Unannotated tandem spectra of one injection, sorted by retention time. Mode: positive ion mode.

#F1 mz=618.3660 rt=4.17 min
| m/z | rel. int. |
|---|---|
| 136.0710 | 41 |
| 147.0515 | 34 |
| 157.0545 | 31 |
| 169.0694 | 66 |
| 185.0893 | 39 |
| 216.0639 | 35 |
| 217.1329 | 39 |
| 227.1133 | 31 |
| 243.1273 | 35 |
| 291.0498 | 35 |
| 316.1151 | 42 |
| 349.2067 | 96 |
| 355.0979 | 38 |
| 364.2106 | 40 |
| 393.2125 | 32 |
| 405.1667 | 51 |
| 412.0763 | 33 |
| 417.2900 | 32 |
| 427.2803 | 32 |
| 437.2795 | 32 |
| 456.1925 | 44 |
| 459.1200 | 45 |
| 475.1931 | 39 |
| 476.2815 | 32 |
| 486.1507 | 54 |
| 487.6703 | 44 |
| 489.6932 | 38 |
| 508.2122 | 39 |
| 558.1819 | 34 |
| 565.1994 | 34 |
| 574.2565 | 38 |
| 578.1342 | 100 |
| 600.2865 | 32 |
| 603.7451 | 45 |
| 607.2299 | 32 |
| 613.5999 | 33 |

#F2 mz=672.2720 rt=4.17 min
| m/z | rel. int. |
|---|---|
| 96.0431 | 5 |
| 108.0847 | 4 |
| 109.0581 | 4 |
| 177.0548 | 14 |
| 178.1206 | 6 |
| 196.1369 | 5 |
| 197.1368 | 6 |
| 214.1451 | 54 |
| 215.0723 | 5 |
| 215.1511 | 6 |
| 232.1497 | 16 |
| 232.1590 | 26 |
| 250.1306 | 8 |
| 309.1160 | 4 |
| 323.1812 | 9 |
| 328.1836 | 7 |
| 346.1932 | 9 |
| 380.0747 | 4 |
| 397.2227 | 5 |
| 398.2053 | 5 |
| 421.1057 | 5 |
| 436.2506 | 14 |
| 510.1799 | 6 |
| 536.7319 | 5 |
| 543.2239 | 7 |
| 583.1879 | 4 |
| 592.1828 | 4 |
| 612.6331 | 4 |
| 613.3184 | 4 |
| 627.1466 | 4 |
| 629.5997 | 5 |
| 654.2735 | 100 |
| 654.2948 | 37 |
| 655.2670 | 42 |
| 655.3037 | 6 |
| 656.2745 | 5 |

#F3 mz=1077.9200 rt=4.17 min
| m/z | rel. int. |
|---|---|
| 179.1290 | 3 |
| 382.9790 | 3 |
| 514.8608 | 3 |
| 523.1052 | 3 |
| 556.2582 | 8 |
| 607.2816 | 4 |
| 640.1495 | 3 |
| 655.3163 | 5 |
| 779.0146 | 3 |
| 797.1596 | 3 |
| 809.3184 | 3 |
| 829.5984 | 4 |
| 871.7255 | 3 |
| 930.1245 | 3 |
| 1006.7337 | 3 |
| 1007.2509 | 3 |
| 1010.5585 | 3 |
| 1012.8939 | 3 |
| 1031.5712 | 9 |
| 1040.1986 | 3 |
| 1046.1346 | 3 |
| 1047.4080 | 6 |
| 1056.3390 | 8 |
| 1058.7703 | 3 |
| 1060.4219 | 3 |
| 1064.1638 | 5 |
| 1071.0664 | 19 |
| 1073.1056 | 3 |
| 1074.7386 | 4 |
| 1075.0961 | 7 |
| 1075.6030 | 6 |
| 1075.9512 | 6 |
| 1076.2317 | 4 |
| 1077.9268 | 100 |

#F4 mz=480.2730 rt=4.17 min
| m/z | rel. int. |
|---|---|
| 69.0346 | 31 |
| 85.0270 | 28 |
| 112.1124 | 30 |
| 125.0816 | 23 |
| 135.0438 | 53 |
| 179.0840 | 22 |
| 191.0402 | 39 |
| 192.0716 | 22 |
| 215.0502 | 27 |
| 235.1391 | 32 |
| 242.1003 | 69 |
| 260.0752 | 23 |
| 264.1011 | 24 |
| 272.0637 | 25 |
| 283.0637 | 26 |
| 285.1604 | 26 |
| 305.0544 | 28 |
| 314.1422 | 43 |
| 331.0887 | 36 |
| 338.2285 | 26 |
| 339.0969 | 34 |
| 340.9583 | 42 |
| 342.1420 | 23 |
| 349.1204 | 27 |
| 352.2460 | 23 |
| 353.2415 | 100 |
| 365.2634 | 28 |
| 401.2348 | 39 |
| 406.1609 | 28 |
| 406.7438 | 36 |
| 409.2010 | 24 |
| 409.3029 | 32 |
| 416.0712 | 24 |
| 417.2035 | 34 |
| 421.0750 | 23 |
| 445.9550 | 23 |

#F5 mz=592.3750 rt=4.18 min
| m/z | rel. int. |
|---|---|
| 89.0609 | 44 |
| 112.1179 | 53 |
| 113.1117 | 49 |
| 121.0742 | 86 |
| 174.1121 | 42 |
| 207.0659 | 51 |
| 212.1082 | 56 |
| 231.0930 | 75 |
| 259.1172 | 42 |
| 260.0782 | 42 |
| 345.1519 | 42 |
| 382.0573 | 86 |
| 403.1081 | 46 |
| 438.1187 | 63 |
| 460.8224 | 46 |
| 478.2838 | 61 |
| 488.2408 | 42 |
| 488.5760 | 54 |
| 495.1318 | 51 |
| 519.1925 | 100 |
| 522.1163 | 46 |
| 525.3027 | 100 |
| 529.6030 | 51 |
| 532.1406 | 82 |
| 534.1185 | 47 |
| 539.1807 | 51 |
| 549.2639 | 44 |
| 557.2443 | 42 |
| 557.4250 | 47 |
| 561.2773 | 44 |
| 562.2079 | 56 |
| 562.7661 | 89 |
| 563.6166 | 46 |
| 574.2242 | 44 |
| 575.2859 | 63 |
| 575.3440 | 49 |

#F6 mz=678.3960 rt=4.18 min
| m/z | rel. int. |
|---|---|
| 97.0272 | 64 |
| 200.1087 | 44 |
| 228.1025 | 47 |
| 243.0421 | 41 |
| 260.1244 | 83 |
| 293.1227 | 63 |
| 392.1857 | 78 |
| 422.1208 | 63 |
| 436.1585 | 54 |
| 459.0823 | 49 |
| 459.2883 | 49 |
| 465.8600 | 64 |
| 510.1941 | 68 |
| 512.5502 | 56 |
| 524.2629 | 53 |
| 535.1420 | 44 |
| 541.2347 | 44 |
| 541.2761 | 46 |
| 548.1639 | 47 |
| 548.2003 | 78 |
| 569.1461 | 53 |
| 583.1612 | 46 |
| 587.4040 | 100 |
| 589.2606 | 44 |
| 603.9637 | 44 |
| 612.7401 | 42 |
| 620.7335 | 42 |
| 631.6776 | 58 |
| 634.2022 | 42 |
| 634.4142 | 64 |
| 634.4382 | 75 |
| 635.4277 | 81 |
| 660.2953 | 42 |
| 661.2254 | 66 |
| 662.2345 | 47 |
| 670.7421 | 42 |

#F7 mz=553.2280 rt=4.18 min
| m/z | rel. int. |
|---|---|
| 114.0970 | 22 |
| 127.0700 | 21 |
| 130.0459 | 17 |
| 131.0849 | 32 |
| 144.0606 | 24 |
| 236.1416 | 18 |
| 239.1001 | 18 |
| 268.1201 | 20 |
| 269.1126 | 20 |
| 278.1798 | 36 |
| 283.0206 | 25 |
| 291.0748 | 21 |
| 291.1001 | 33 |
| 296.0469 | 19 |
| 297.2260 | 24 |
| 299.0976 | 32 |
| 319.0972 | 20 |
| 319.1377 | 18 |
| 337.1248 | 25 |
| 351.0137 | 18 |
| 355.1130 | 18 |
| 360.1055 | 21 |
| 372.1943 | 24 |
| 379.1573 | 18 |
| 384.1465 | 54 |
| 385.1451 | 66 |
| 406.0740 | 28 |
| 414.6610 | 19 |
| 455.0331 | 19 |
| 492.2519 | 35 |
| 495.2446 | 100 |
| 512.1767 | 26 |
| 526.2222 | 21 |
| 527.2100 | 18 |
| 536.1948 | 18 |
| 547.8463 | 36 |

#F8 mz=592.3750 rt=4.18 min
| m/z | rel. int. |
|---|---|
| 70.0708 | 62 |
| 112.1132 | 78 |
| 167.0398 | 34 |
| 169.0909 | 73 |
| 186.1049 | 43 |
| 204.9883 | 57 |
| 214.1378 | 38 |
| 231.0596 | 36 |
| 232.1203 | 39 |
| 283.0828 | 63 |
| 301.1217 | 54 |
| 323.1075 | 47 |
| 324.0541 | 34 |
| 325.1400 | 35 |
| 330.2386 | 46 |
| 345.0908 | 35 |
| 349.0262 | 34 |
| 353.1903 | 36 |
| 392.1854 | 41 |
| 431.2220 | 57 |
| 433.0986 | 51 |
| 485.7136 | 46 |
| 491.2135 | 36 |
| 492.7166 | 38 |
| 507.5859 | 39 |
| 510.2303 | 34 |
| 525.2761 | 100 |
| 525.3030 | 60 |
| 526.2950 | 49 |
| 526.3099 | 43 |
| 529.3729 | 36 |
| 562.3794 | 36 |
| 562.7727 | 35 |
| 574.1641 | 36 |
| 575.2713 | 58 |
| 576.0761 | 57 |

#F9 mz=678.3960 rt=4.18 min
| m/z | rel. int. |
|---|---|
| 99.0102 | 3 |
| 114.1074 | 10 |
| 145.0287 | 5 |
| 157.1389 | 6 |
| 195.0665 | 4 |
| 215.0452 | 5 |
| 217.0177 | 3 |
| 261.1093 | 5 |
| 328.1804 | 3 |
| 364.1590 | 3 |
| 383.1047 | 4 |
| 410.0432 | 6 |
| 439.1071 | 3 |
| 481.2906 | 3 |
| 506.5125 | 4 |
| 517.1535 | 4 |
| 523.5399 | 7 |
| 525.7702 | 3 |
| 527.2358 | 4 |
| 531.8987 | 3 |
| 541.1825 | 4 |
| 548.1942 | 4 |
| 549.2036 | 5 |
| 562.1410 | 4 |
| 584.1910 | 3 |
| 598.1573 | 4 |
| 621.7228 | 3 |
| 634.4236 | 5 |
| 634.4481 | 14 |
| 635.4702 | 3 |
| 645.3123 | 4 |
| 649.7017 | 3 |
| 651.5734 | 5 |
| 660.2988 | 6 |
| 672.3403 | 3 |
| 678.4052 | 100 |

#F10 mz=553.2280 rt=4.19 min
| m/z | rel. int. |
|---|---|
| 131.1299 | 45 |
| 156.1045 | 23 |
| 163.0754 | 28 |
| 204.1036 | 23 |
| 213.1278 | 34 |
| 229.1029 | 24 |
| 231.1104 | 88 |
| 241.0876 | 27 |
| 261.0890 | 23 |
| 276.1682 | 23 |
| 277.1591 | 24 |
| 285.0778 | 43 |
| 313.1615 | 28 |
| 321.1532 | 24 |
| 323.0864 | 50 |
| 327.1635 | 26 |
| 341.0985 | 34 |
| 346.1733 | 32 |
| 350.1984 | 23 |
| 385.1552 | 26 |
| 395.2069 | 28 |
| 397.2517 | 26 |
| 407.9475 | 39 |
| 410.1937 | 37 |
| 435.2241 | 34 |
| 436.0457 | 33 |
| 443.9068 | 24 |
| 448.0651 | 25 |
| 469.1905 | 39 |
| 493.1040 | 29 |
| 495.2426 | 100 |
| 495.2683 | 34 |
| 510.2370 | 43 |
| 535.2811 | 25 |
| 536.2144 | 29 |
| 536.2504 | 25 |

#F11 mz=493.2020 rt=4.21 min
| m/z | rel. int. |
|---|---|
| 91.0563 | 51 |
| 121.0682 | 73 |
| 125.1028 | 46 |
| 144.0670 | 46 |
| 189.0613 | 42 |
| 194.0403 | 76 |
| 199.1791 | 49 |
| 209.0479 | 46 |
| 241.1172 | 57 |
| 262.1446 | 43 |
| 269.1013 | 51 |
| 269.1563 | 52 |
| 276.1365 | 52 |
| 289.9293 | 64 |
| 339.1375 | 78 |
| 344.0746 | 45 |
| 345.0863 | 43 |
| 345.1338 | 55 |
| 353.0689 | 52 |
| 366.2507 | 49 |
| 366.2656 | 43 |
| 368.0891 | 49 |
| 380.2485 | 100 |
| 388.1801 | 51 |
| 391.1585 | 60 |
| 406.1149 | 66 |
| 415.0539 | 49 |
| 419.2369 | 71 |
| 431.2393 | 84 |
| 432.2291 | 48 |
| 450.2035 | 66 |
| 465.0323 | 96 |
| 476.1757 | 45 |
| 476.3076 | 48 |
| 477.1612 | 96 |
| 483.8815 | 45 |

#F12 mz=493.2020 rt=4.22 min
| m/z | rel. int. |
|---|---|
| 116.0722 | 100 |
| 121.0684 | 48 |
| 131.0614 | 43 |
| 140.0764 | 63 |
| 150.0760 | 32 |
| 151.0790 | 51 |
| 165.0636 | 38 |
| 174.0743 | 34 |
| 216.1129 | 35 |
| 225.0790 | 35 |
| 240.0775 | 34 |
| 262.0886 | 40 |
| 265.1140 | 36 |
| 287.1491 | 34 |
| 292.6922 | 35 |
| 297.1086 | 38 |
| 318.1386 | 38 |
| 326.1666 | 35 |
| 341.2444 | 34 |
| 345.2191 | 40 |
| 350.1071 | 35 |
| 380.2684 | 52 |
| 391.1993 | 38 |
| 394.1456 | 79 |
| 405.9614 | 66 |
| 407.1664 | 42 |
| 409.1848 | 55 |
| 412.1462 | 54 |
| 420.2467 | 35 |
| 425.7684 | 34 |
| 434.0529 | 48 |
| 450.1771 | 46 |
| 459.0825 | 38 |
| 459.1032 | 51 |
| 476.3058 | 55 |
| 477.0966 | 38 |

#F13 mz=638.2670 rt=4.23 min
| m/z | rel. int. |
|---|---|
| 101.0661 | 10 |
| 125.1023 | 9 |
| 126.0984 | 9 |
| 127.1031 | 15 |
| 153.0761 | 24 |
| 192.0619 | 8 |
| 229.1107 | 21 |
| 271.1206 | 10 |
| 273.1312 | 9 |
| 293.9041 | 10 |
| 343.1982 | 7 |
| 350.1515 | 7 |
| 354.1356 | 7 |
| 449.2128 | 17 |
| 450.1960 | 15 |
| 454.7014 | 18 |
| 458.1103 | 14 |
| 479.0935 | 8 |
| 488.6949 | 12 |
| 502.1705 | 10 |
| 518.1805 | 8 |
| 519.2177 | 9 |
| 530.2150 | 9 |
| 576.2563 | 21 |
| 602.2498 | 15 |
| 602.3410 | 10 |
| 614.1469 | 10 |
| 618.8030 | 9 |
| 620.2455 | 10 |
| 620.2681 | 57 |
| 620.2863 | 100 |
| 620.3138 | 30 |
| 621.2800 | 65 |
| 621.4911 | 7 |
| 622.2786 | 21 |
| 626.5490 | 7 |

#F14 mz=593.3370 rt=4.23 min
| m/z | rel. int. |
|---|---|
| 131.1277 | 16 |
| 184.0800 | 18 |
| 191.0341 | 15 |
| 217.0812 | 15 |
| 229.1579 | 15 |
| 236.1285 | 17 |
| 258.1314 | 18 |
| 280.0786 | 19 |
| 291.1116 | 15 |
| 295.0392 | 15 |
| 296.0900 | 16 |
| 302.3118 | 15 |
| 308.1526 | 15 |
| 331.1384 | 17 |
| 344.1620 | 31 |
| 352.0903 | 18 |
| 367.0784 | 18 |
| 377.0827 | 20 |
| 387.1060 | 15 |
| 423.2888 | 25 |
| 431.1062 | 15 |
| 432.2837 | 15 |
| 435.3392 | 21 |
| 437.0797 | 16 |
| 475.1649 | 17 |
| 525.2954 | 100 |
| 535.2474 | 16 |
| 543.6410 | 19 |
| 547.2179 | 22 |
| 547.2760 | 56 |
| 558.1302 | 40 |
| 571.9329 | 17 |
| 575.8002 | 21 |
| 576.3027 | 22 |
| 577.2781 | 21 |
| 582.0279 | 17 |

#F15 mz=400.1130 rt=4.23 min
| m/z | rel. int. |
|---|---|
| 83.0519 | 8 |
| 109.0694 | 8 |
| 111.0708 | 6 |
| 114.1096 | 6 |
| 118.9986 | 7 |
| 121.0655 | 34 |
| 121.0711 | 34 |
| 128.0716 | 11 |
| 133.0861 | 7 |
| 139.9992 | 6 |
| 145.0336 | 10 |
| 151.1147 | 6 |
| 152.1086 | 9 |
| 162.0397 | 7 |
| 174.1113 | 6 |
| 177.0556 | 29 |
| 184.0738 | 11 |
| 187.1128 | 6 |
| 191.1059 | 11 |
| 203.0356 | 100 |
| 205.0512 | 66 |
| 225.1143 | 6 |
| 234.0848 | 6 |
| 251.0642 | 5 |
| 253.1915 | 5 |
| 269.2293 | 9 |
| 277.1199 | 5 |
| 287.1054 | 5 |
| 308.0614 | 6 |
| 351.1902 | 14 |
| 353.1540 | 8 |
| 354.1347 | 7 |
| 357.2257 | 9 |
| 364.1150 | 12 |
| 365.0189 | 8 |
| 383.0942 | 10 |

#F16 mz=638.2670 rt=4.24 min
| m/z | rel. int. |
|---|---|
| 79.0448 | 5 |
| 91.0621 | 5 |
| 109.0694 | 6 |
| 135.0549 | 8 |
| 167.0760 | 5 |
| 179.1227 | 6 |
| 181.0473 | 6 |
| 193.0507 | 5 |
| 198.0985 | 7 |
| 253.1074 | 7 |
| 271.1248 | 6 |
| 277.1850 | 8 |
| 282.1521 | 8 |
| 283.1261 | 9 |
| 305.0963 | 7 |
| 310.1106 | 5 |
| 348.0858 | 9 |
| 352.6599 | 6 |
| 365.1803 | 6 |
| 368.1618 | 5 |
| 419.1167 | 7 |
| 442.1875 | 8 |
| 442.2242 | 5 |
| 465.2128 | 5 |
| 487.2373 | 5 |
| 491.1746 | 7 |
| 504.2503 | 7 |
| 521.5285 | 8 |
| 525.8010 | 7 |
| 538.7836 | 7 |
| 542.1313 | 6 |
| 560.1434 | 9 |
| 620.2632 | 41 |
| 620.2830 | 46 |
| 621.2799 | 22 |
| 638.2750 | 100 |

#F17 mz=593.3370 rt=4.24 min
| m/z | rel. int. |
|---|---|
| 141.0634 | 18 |
| 187.0264 | 25 |
| 228.1133 | 30 |
| 233.0934 | 22 |
| 239.0507 | 22 |
| 241.0553 | 19 |
| 273.1248 | 22 |
| 291.0811 | 20 |
| 310.1524 | 20 |
| 318.1095 | 18 |
| 324.1953 | 21 |
| 359.1129 | 18 |
| 363.1889 | 18 |
| 365.0653 | 19 |
| 369.1298 | 19 |
| 377.1058 | 28 |
| 421.1779 | 20 |
| 433.2165 | 22 |
| 434.6898 | 22 |
| 451.1911 | 22 |
| 457.2398 | 22 |
| 458.1548 | 30 |
| 465.2939 | 21 |
| 480.3254 | 20 |
| 504.3033 | 24 |
| 525.2853 | 100 |
| 526.2899 | 38 |
| 535.2080 | 22 |
| 541.1683 | 22 |
| 545.1415 | 33 |
| 550.2954 | 24 |
| 554.7880 | 21 |
| 558.1007 | 21 |
| 563.1677 | 21 |
| 576.0696 | 22 |
| 578.7021 | 21 |

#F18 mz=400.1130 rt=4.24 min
| m/z | rel. int. |
|---|---|
| 81.0726 | 12 |
| 87.0525 | 12 |
| 89.0586 | 11 |
| 109.0993 | 7 |
| 121.0570 | 12 |
| 121.0677 | 75 |
| 121.0759 | 41 |
| 148.0565 | 16 |
| 150.0829 | 12 |
| 152.1096 | 16 |
| 153.1143 | 13 |
| 167.0711 | 13 |
| 177.0538 | 34 |
| 197.0924 | 8 |
| 203.0365 | 100 |
| 204.0371 | 13 |
| 205.0415 | 29 |
| 205.0500 | 67 |
| 210.1847 | 11 |
| 211.0025 | 8 |
| 224.0644 | 12 |
| 226.1008 | 16 |
| 234.1205 | 11 |
| 247.0874 | 8 |
| 252.1783 | 10 |
| 262.1250 | 15 |
| 271.1164 | 16 |
| 286.0747 | 8 |
| 300.1135 | 13 |
| 301.1248 | 10 |
| 305.0945 | 13 |
| 323.1044 | 8 |
| 324.0912 | 9 |
| 351.2629 | 10 |
| 354.1403 | 33 |
| 370.2701 | 8 |

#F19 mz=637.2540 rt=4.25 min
| m/z | rel. int. |
|---|---|
| 115.0855 | 8 |
| 120.0838 | 5 |
| 127.0598 | 4 |
| 153.0772 | 14 |
| 169.1092 | 4 |
| 179.1021 | 4 |
| 189.1229 | 4 |
| 243.0626 | 10 |
| 243.1245 | 7 |
| 243.1339 | 6 |
| 272.1299 | 21 |
| 284.1654 | 4 |
| 309.2107 | 5 |
| 310.0846 | 15 |
| 375.0210 | 5 |
| 384.1271 | 5 |
| 387.0480 | 4 |
| 397.9980 | 7 |
| 409.0879 | 4 |
| 409.1768 | 5 |
| 414.1812 | 4 |
| 441.2207 | 4 |
| 449.1204 | 4 |
| 475.2126 | 4 |
| 504.2328 | 4 |
| 506.1979 | 4 |
| 525.1470 | 5 |
| 574.2792 | 4 |
| 581.2275 | 5 |
| 602.2704 | 10 |
| 618.2251 | 6 |
| 619.4270 | 5 |
| 620.2584 | 34 |
| 620.2789 | 100 |
| 621.2811 | 14 |
| 625.2859 | 6 |

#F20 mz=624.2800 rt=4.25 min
| m/z | rel. int. |
|---|---|
| 127.0786 | 23 |
| 178.0596 | 22 |
| 181.0466 | 24 |
| 184.0742 | 30 |
| 198.0945 | 22 |
| 210.1408 | 19 |
| 231.9823 | 19 |
| 253.2239 | 37 |
| 258.1358 | 20 |
| 260.1359 | 19 |
| 273.1985 | 86 |
| 286.1704 | 27 |
| 347.1589 | 24 |
| 357.8798 | 17 |
| 375.1738 | 37 |
| 377.0370 | 21 |
| 393.1408 | 20 |
| 401.0662 | 27 |
| 401.1437 | 18 |
| 413.1292 | 27 |
| 414.1184 | 17 |
| 470.1605 | 100 |
| 471.6727 | 26 |
| 478.2472 | 25 |
| 483.2263 | 42 |
| 496.1487 | 29 |
| 526.2518 | 18 |
| 555.6873 | 18 |
| 558.2589 | 73 |
| 559.2869 | 18 |
| 567.2881 | 28 |
| 589.0925 | 18 |
| 595.1914 | 24 |
| 607.1816 | 21 |
| 607.2672 | 50 |
| 607.2903 | 18 |

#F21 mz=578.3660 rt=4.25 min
| m/z | rel. int. |
|---|---|
| 132.0662 | 21 |
| 147.0439 | 17 |
| 148.0513 | 13 |
| 172.0982 | 15 |
| 181.0869 | 12 |
| 196.1328 | 15 |
| 221.0978 | 16 |
| 236.0792 | 21 |
| 250.1471 | 12 |
| 271.0611 | 36 |
| 274.1153 | 18 |
| 281.1148 | 14 |
| 288.1270 | 11 |
| 289.0730 | 13 |
| 294.1745 | 17 |
| 297.0774 | 11 |
| 328.0758 | 13 |
| 355.1565 | 19 |
| 385.2805 | 11 |
| 396.1668 | 17 |
| 406.2402 | 12 |
| 411.0114 | 12 |
| 414.1461 | 20 |
| 423.2420 | 16 |
| 464.5390 | 14 |
| 465.1408 | 13 |
| 466.3137 | 22 |
| 512.1837 | 14 |
| 515.7434 | 11 |
| 521.2571 | 12 |
| 524.1117 | 17 |
| 548.2347 | 12 |
| 560.2349 | 15 |
| 561.1860 | 17 |
| 569.3163 | 14 |
| 578.3676 | 100 |

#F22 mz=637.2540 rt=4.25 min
| m/z | rel. int. |
|---|---|
| 120.0757 | 4 |
| 153.0827 | 34 |
| 182.0538 | 5 |
| 207.0653 | 4 |
| 211.1431 | 6 |
| 215.1596 | 14 |
| 279.0977 | 8 |
| 331.1740 | 7 |
| 341.0939 | 4 |
| 343.1362 | 5 |
| 355.1110 | 5 |
| 375.0939 | 4 |
| 383.2513 | 5 |
| 384.0882 | 9 |
| 405.1007 | 5 |
| 409.1701 | 5 |
| 410.2725 | 6 |
| 433.0872 | 9 |
| 433.2507 | 5 |
| 437.0621 | 4 |
| 463.6857 | 4 |
| 476.2090 | 5 |
| 533.1786 | 11 |
| 543.1345 | 5 |
| 550.2649 | 10 |
| 561.1685 | 5 |
| 567.7208 | 11 |
| 579.2725 | 6 |
| 594.2953 | 7 |
| 599.0712 | 6 |
| 601.8204 | 6 |
| 602.2677 | 6 |
| 608.6484 | 6 |
| 620.2488 | 18 |
| 620.2717 | 100 |
| 620.3092 | 8 |

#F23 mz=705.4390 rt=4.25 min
| m/z | rel. int. |
|---|---|
| 173.1391 | 42 |
| 179.1178 | 28 |
| 180.0893 | 60 |
| 214.0876 | 27 |
| 245.0691 | 37 |
| 341.1443 | 60 |
| 353.1453 | 37 |
| 407.2028 | 28 |
| 409.2473 | 29 |
| 414.1916 | 27 |
| 436.3022 | 28 |
| 439.0538 | 100 |
| 445.1268 | 28 |
| 455.9203 | 29 |
| 464.0475 | 29 |
| 494.2041 | 35 |
| 498.8160 | 65 |
| 507.8807 | 31 |
| 517.0672 | 41 |
| 518.1826 | 46 |
| 544.1838 | 28 |
| 554.3019 | 40 |
| 560.3766 | 32 |
| 561.2961 | 47 |
| 562.6714 | 29 |
| 576.6512 | 28 |
| 584.6949 | 46 |
| 618.2382 | 50 |
| 619.8361 | 31 |
| 642.1832 | 31 |
| 646.3701 | 29 |
| 662.3383 | 32 |
| 676.4341 | 29 |
| 684.9078 | 28 |
| 688.2473 | 83 |
| 696.2797 | 59 |

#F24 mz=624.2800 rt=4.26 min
| m/z | rel. int. |
|---|---|
| 118.0943 | 42 |
| 127.0733 | 42 |
| 149.0258 | 73 |
| 184.0779 | 54 |
| 207.0682 | 100 |
| 242.1228 | 58 |
| 244.2084 | 37 |
| 276.1626 | 96 |
| 302.0017 | 43 |
| 303.0184 | 40 |
| 312.1350 | 69 |
| 325.0853 | 43 |
| 326.2047 | 37 |
| 329.3389 | 40 |
| 335.1052 | 37 |
| 345.0781 | 37 |
| 349.1637 | 49 |
| 361.0869 | 45 |
| 361.7022 | 49 |
| 395.0082 | 40 |
| 407.2597 | 96 |
| 415.0677 | 57 |
| 415.9866 | 46 |
| 425.4848 | 39 |
| 426.4957 | 45 |
| 442.0409 | 43 |
| 450.1947 | 57 |
| 451.2025 | 75 |
| 485.5025 | 72 |
| 488.7455 | 45 |
| 492.2372 | 72 |
| 502.2816 | 37 |
| 529.2481 | 45 |
| 599.0832 | 40 |
| 606.2734 | 85 |
| 609.7364 | 87 |

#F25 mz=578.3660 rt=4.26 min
| m/z | rel. int. |
|---|---|
| 147.0473 | 60 |
| 180.0963 | 36 |
| 181.0066 | 59 |
| 183.0009 | 49 |
| 207.0768 | 100 |
| 231.1253 | 39 |
| 233.1591 | 49 |
| 245.1201 | 43 |
| 253.0869 | 33 |
| 267.0645 | 60 |
| 298.1189 | 30 |
| 315.0850 | 45 |
| 319.1506 | 45 |
| 323.0577 | 34 |
| 325.1144 | 30 |
| 346.9816 | 31 |
| 353.0692 | 30 |
| 365.0654 | 33 |
| 370.2567 | 90 |
| 381.9721 | 47 |
| 398.1642 | 45 |
| 431.1840 | 53 |
| 435.1376 | 30 |
| 447.1585 | 38 |
| 447.2278 | 33 |
| 449.0358 | 52 |
| 450.2682 | 68 |
| 455.1387 | 36 |
| 456.1057 | 82 |
| 479.3469 | 49 |
| 534.3060 | 47 |
| 536.2227 | 46 |
| 538.0129 | 34 |
| 538.6882 | 75 |
| 544.2014 | 36 |
| 562.1280 | 49 |

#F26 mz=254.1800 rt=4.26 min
| m/z | rel. int. |
|---|---|
| 58.0665 | 7 |
| 77.0432 | 6 |
| 81.0718 | 8 |
| 86.0959 | 15 |
| 93.0327 | 11 |
| 93.9917 | 10 |
| 96.0781 | 11 |
| 98.1010 | 12 |
| 100.1134 | 100 |
| 106.0690 | 20 |
| 108.0434 | 17 |
| 121.0705 | 9 |
| 123.0752 | 9 |
| 124.0759 | 58 |
| 125.0781 | 12 |
| 126.1326 | 12 |
| 127.0774 | 10 |
| 131.0839 | 11 |
| 132.0408 | 7 |
| 134.0594 | 7 |
| 136.0431 | 7 |
| 142.1582 | 76 |
| 142.1644 | 45 |
| 143.1625 | 11 |
| 153.1074 | 9 |
| 161.0019 | 9 |
| 170.1035 | 7 |
| 172.0767 | 7 |
| 172.0836 | 14 |
| 177.1010 | 8 |
| 180.1417 | 32 |
| 180.1504 | 7 |
| 197.1427 | 7 |
| 198.1627 | 18 |
| 226.0864 | 7 |
| 240.1317 | 7 |

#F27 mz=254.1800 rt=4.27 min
| m/z | rel. int. |
|---|---|
| 58.0605 | 8 |
| 58.0677 | 11 |
| 79.9922 | 4 |
| 86.0894 | 9 |
| 86.0978 | 27 |
| 93.0326 | 6 |
| 95.0844 | 8 |
| 96.0935 | 4 |
| 100.1136 | 82 |
| 100.1209 | 11 |
| 101.1181 | 6 |
| 106.0612 | 4 |
| 107.0698 | 4 |
| 109.0173 | 3 |
| 116.9731 | 3 |
| 124.0761 | 64 |
| 125.0827 | 10 |
| 126.0529 | 7 |
| 128.0593 | 3 |
| 134.0934 | 3 |
| 137.0306 | 3 |
| 138.0879 | 5 |
| 142.1589 | 100 |
| 142.1686 | 13 |
| 163.0090 | 6 |
| 169.0104 | 4 |
| 176.1061 | 5 |
| 178.0784 | 6 |
| 180.1405 | 19 |
| 181.1517 | 3 |
| 198.1507 | 9 |
| 204.9753 | 6 |
| 210.0895 | 5 |
| 212.0459 | 6 |
| 236.0849 | 6 |
| 239.1159 | 3 |

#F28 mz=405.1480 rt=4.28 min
| m/z | rel. int. |
|---|---|
| 102.9760 | 13 |
| 106.0698 | 16 |
| 114.1008 | 16 |
| 118.0601 | 34 |
| 124.9708 | 16 |
| 131.0966 | 32 |
| 142.1199 | 12 |
| 159.0533 | 12 |
| 172.0514 | 11 |
| 173.0292 | 18 |
| 204.9835 | 12 |
| 206.9642 | 17 |
| 209.0161 | 10 |
| 210.0264 | 10 |
| 216.0758 | 12 |
| 224.9662 | 17 |
| 237.9734 | 10 |
| 238.0028 | 12 |
| 238.9988 | 28 |
| 252.0789 | 11 |
| 262.1147 | 11 |
| 276.7382 | 15 |
| 280.9735 | 16 |
| 280.9816 | 33 |
| 282.9849 | 30 |
| 285.1703 | 14 |
| 289.1638 | 14 |
| 302.1358 | 12 |
| 318.0536 | 11 |
| 324.1469 | 17 |
| 344.3279 | 21 |
| 347.1711 | 100 |
| 348.1667 | 11 |
| 348.1779 | 11 |
| 357.1865 | 16 |
| 358.4046 | 10 |

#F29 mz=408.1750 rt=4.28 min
| m/z | rel. int. |
|---|---|
| 70.0354 | 5 |
| 112.1126 | 11 |
| 112.1240 | 15 |
| 117.0370 | 6 |
| 135.0570 | 4 |
| 145.0328 | 26 |
| 149.0193 | 14 |
| 164.1083 | 4 |
| 177.0563 | 100 |
| 177.0670 | 55 |
| 178.1313 | 8 |
| 196.1310 | 5 |
| 204.9890 | 12 |
| 214.1519 | 4 |
| 216.1008 | 6 |
| 222.9549 | 6 |
| 232.1529 | 14 |
| 236.9733 | 5 |
| 237.0051 | 8 |
| 239.1901 | 6 |
| 244.1584 | 6 |
| 252.0179 | 10 |
| 255.0219 | 5 |
| 266.0308 | 5 |
| 279.0516 | 4 |
| 280.9919 | 10 |
| 281.0021 | 23 |
| 291.0877 | 5 |
| 302.1446 | 4 |
| 311.1589 | 6 |
| 318.1299 | 5 |
| 326.1106 | 6 |
| 327.1039 | 7 |
| 378.1331 | 11 |
| 390.1387 | 5 |
| 391.1725 | 14 |

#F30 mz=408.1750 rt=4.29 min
| m/z | rel. int. |
|---|---|
| 109.0714 | 15 |
| 112.1080 | 18 |
| 112.1133 | 21 |
| 132.0665 | 15 |
| 140.1299 | 9 |
| 145.0316 | 33 |
| 147.0931 | 17 |
| 149.0231 | 20 |
| 165.0748 | 8 |
| 177.0543 | 100 |
| 177.0654 | 62 |
| 185.0937 | 11 |
| 189.0063 | 9 |
| 196.1347 | 10 |
| 200.0363 | 11 |
| 204.0715 | 8 |
| 204.0950 | 8 |
| 207.0806 | 15 |
| 228.0702 | 9 |
| 232.1568 | 14 |
| 232.1677 | 8 |
| 242.0902 | 10 |
| 281.0021 | 29 |
| 289.0980 | 10 |
| 303.1427 | 11 |
| 308.1275 | 8 |
| 308.1693 | 20 |
| 308.1804 | 8 |
| 310.0597 | 10 |
| 352.0360 | 8 |
| 352.0763 | 8 |
| 363.1757 | 18 |
| 365.1859 | 10 |
| 390.1909 | 12 |
| 391.0859 | 14 |
| 391.2008 | 16 |

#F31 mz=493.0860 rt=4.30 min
| m/z | rel. int. |
|---|---|
| 149.0186 | 5 |
| 149.0264 | 13 |
| 207.0649 | 21 |
| 210.9997 | 3 |
| 269.0415 | 100 |
| 270.0389 | 5 |
| 270.0515 | 10 |
| 289.1226 | 3 |
| 357.0206 | 55 |
| 358.0220 | 5 |
| 358.0354 | 4 |
| 359.0251 | 16 |
| 360.0190 | 3 |

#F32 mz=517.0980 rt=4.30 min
| m/z | rel. int. |
|---|---|
| 149.0288 | 8 |
| 149.0853 | 3 |
| 247.0401 | 5 |
| 247.0513 | 9 |
| 293.0466 | 9 |
| 337.0210 | 36 |
| 338.0211 | 13 |
| 355.0294 | 5 |
| 355.0466 | 4 |
| 357.0232 | 3 |
| 413.0730 | 100 |
| 414.0644 | 8 |
| 414.0798 | 32 |
| 430.0463 | 4 |
| 430.0672 | 4 |

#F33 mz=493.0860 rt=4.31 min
| m/z | rel. int. |
|---|---|
| 149.0237 | 12 |
| 207.0585 | 5 |
| 207.0671 | 6 |
| 210.9987 | 7 |
| 269.0414 | 100 |
| 270.0461 | 5 |
| 353.0061 | 3 |
| 357.0196 | 33 |
| 358.0207 | 3 |
| 359.0110 | 4 |
| 359.0252 | 6 |

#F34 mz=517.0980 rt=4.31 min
| m/z | rel. int. |
|---|---|
| 152.0843 | 4 |
| 189.0029 | 6 |
| 218.0067 | 5 |
| 247.0417 | 8 |
| 247.0540 | 11 |
| 293.0542 | 40 |
| 294.0472 | 4 |
| 294.0572 | 8 |
| 337.0212 | 57 |
| 337.0340 | 22 |
| 338.0270 | 23 |
| 353.9991 | 5 |
| 355.0296 | 11 |
| 413.0703 | 100 |
| 413.0833 | 38 |
| 414.0727 | 37 |
| 430.0568 | 3 |

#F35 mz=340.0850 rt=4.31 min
| m/z | rel. int. |
|---|---|
| 98.0684 | 4 |
| 121.0296 | 4 |
| 149.0255 | 100 |
| 170.1087 | 3 |
| 174.1404 | 3 |
| 193.0786 | 5 |
| 198.1494 | 4 |
| 207.0688 | 10 |
| 224.0469 | 3 |
| 236.9981 | 13 |
| 248.0424 | 4 |

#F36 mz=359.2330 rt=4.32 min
| m/z | rel. int. |
|---|---|
| 81.0685 | 11 |
| 85.0428 | 11 |
| 115.0406 | 11 |
| 120.0834 | 16 |
| 121.0988 | 12 |
| 126.0610 | 15 |
| 149.0205 | 60 |
| 149.0276 | 94 |
| 149.0364 | 13 |
| 150.0247 | 27 |
| 152.0148 | 12 |
| 166.1241 | 80 |
| 167.0332 | 26 |
| 167.1297 | 77 |
| 168.1381 | 30 |
| 176.9667 | 11 |
| 184.1359 | 100 |
| 185.1355 | 96 |
| 186.1400 | 19 |
| 204.9818 | 49 |
| 207.0687 | 14 |
| 208.0661 | 28 |
| 214.1421 | 13 |
| 220.9508 | 23 |
| 226.1424 | 12 |
| 255.0811 | 27 |
| 259.1656 | 15 |
| 259.1767 | 30 |
| 260.1748 | 12 |
| 267.2216 | 16 |
| 277.1803 | 15 |
| 278.1890 | 12 |
| 314.2420 | 19 |
| 341.1503 | 12 |
| 341.2518 | 11 |
| 352.9976 | 12 |

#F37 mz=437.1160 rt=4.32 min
| m/z | rel. int. |
|---|---|
| 91.0460 | 30 |
| 126.0923 | 38 |
| 131.0706 | 28 |
| 149.0216 | 36 |
| 150.0639 | 67 |
| 204.0996 | 39 |
| 205.9941 | 31 |
| 209.0057 | 32 |
| 213.1361 | 44 |
| 221.0691 | 31 |
| 222.9543 | 58 |
| 231.0817 | 65 |
| 238.0968 | 31 |
| 247.0718 | 30 |
| 248.0680 | 48 |
| 267.1803 | 34 |
| 273.1328 | 32 |
| 274.1941 | 44 |
| 299.7117 | 42 |
| 305.0992 | 54 |
| 305.1110 | 34 |
| 306.2237 | 31 |
| 309.1915 | 38 |
| 321.1082 | 76 |
| 323.2302 | 29 |
| 334.1088 | 33 |
| 345.1191 | 96 |
| 351.0680 | 33 |
| 357.0145 | 99 |
| 363.0779 | 48 |
| 386.1721 | 72 |
| 408.1756 | 32 |
| 419.2226 | 100 |
| 420.1042 | 35 |
| 420.1541 | 41 |
| 422.2177 | 39 |

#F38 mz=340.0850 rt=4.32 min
| m/z | rel. int. |
|---|---|
| 95.0913 | 7 |
| 100.1120 | 5 |
| 111.0465 | 6 |
| 112.1169 | 4 |
| 113.1226 | 7 |
| 120.0805 | 5 |
| 121.0104 | 5 |
| 121.0255 | 5 |
| 121.0324 | 6 |
| 143.0912 | 4 |
| 147.0455 | 8 |
| 149.0224 | 100 |
| 163.0876 | 6 |
| 171.0975 | 9 |
| 175.0450 | 7 |
| 178.0862 | 4 |
| 179.1500 | 5 |
| 191.1003 | 4 |
| 196.1786 | 6 |
| 207.0697 | 16 |
| 227.0656 | 5 |
| 228.1689 | 8 |
| 233.1583 | 6 |
| 235.1041 | 6 |
| 236.9945 | 7 |
| 254.1249 | 4 |
| 259.1107 | 6 |
| 261.1478 | 4 |
| 263.0700 | 6 |
| 279.1425 | 7 |
| 283.1549 | 4 |
| 305.1590 | 4 |
| 322.1342 | 8 |
| 322.2358 | 6 |
| 325.1654 | 5 |
| 340.0868 | 6 |

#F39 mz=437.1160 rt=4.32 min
| m/z | rel. int. |
|---|---|
| 112.1147 | 31 |
| 121.0638 | 67 |
| 126.0532 | 32 |
| 127.1113 | 32 |
| 149.0210 | 93 |
| 160.0455 | 41 |
| 196.7887 | 49 |
| 197.0493 | 67 |
| 207.0606 | 38 |
| 207.0686 | 82 |
| 209.0505 | 36 |
| 213.0745 | 44 |
| 225.0837 | 46 |
| 231.0840 | 42 |
| 231.0958 | 35 |
| 247.0513 | 58 |
| 247.0642 | 34 |
| 248.0341 | 33 |
| 257.1000 | 55 |
| 288.0570 | 35 |
| 305.1039 | 69 |
| 309.0100 | 41 |
| 321.1049 | 32 |
| 324.1027 | 55 |
| 328.2093 | 62 |
| 337.2406 | 100 |
| 338.1340 | 35 |
| 348.1201 | 47 |
| 356.1144 | 45 |
| 357.0101 | 54 |
| 357.0344 | 73 |
| 379.0944 | 47 |
| 380.1430 | 48 |
| 384.0598 | 40 |
| 402.2151 | 39 |
| 419.2252 | 85 |

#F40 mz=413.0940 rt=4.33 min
| m/z | rel. int. |
|---|---|
| 96.0775 | 39 |
| 100.0429 | 39 |
| 100.1123 | 61 |
| 114.0911 | 68 |
| 126.0955 | 37 |
| 127.0764 | 93 |
| 133.0857 | 58 |
| 147.0453 | 58 |
| 154.9680 | 61 |
| 187.0503 | 38 |
| 196.0115 | 45 |
| 196.1671 | 38 |
| 212.0685 | 37 |
| 223.1343 | 57 |
| 225.0801 | 55 |
| 231.1123 | 68 |
| 240.0729 | 71 |
| 250.0359 | 87 |
| 256.0896 | 53 |
| 260.1744 | 37 |
| 261.1488 | 50 |
| 267.1057 | 62 |
| 273.9821 | 43 |
| 278.1752 | 38 |
| 304.2113 | 49 |
| 311.1492 | 64 |
| 320.1022 | 54 |
| 338.1168 | 37 |
| 338.2500 | 47 |
| 343.2383 | 100 |
| 349.1063 | 41 |
| 355.2385 | 76 |
| 370.1288 | 39 |
| 373.1323 | 41 |
| 378.2756 | 46 |
| 378.3160 | 87 |

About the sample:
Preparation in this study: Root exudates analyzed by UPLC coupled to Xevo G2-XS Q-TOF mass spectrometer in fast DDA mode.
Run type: pooled QC
Dataset: CoverCrop RootExudates LCMS/MS DDA
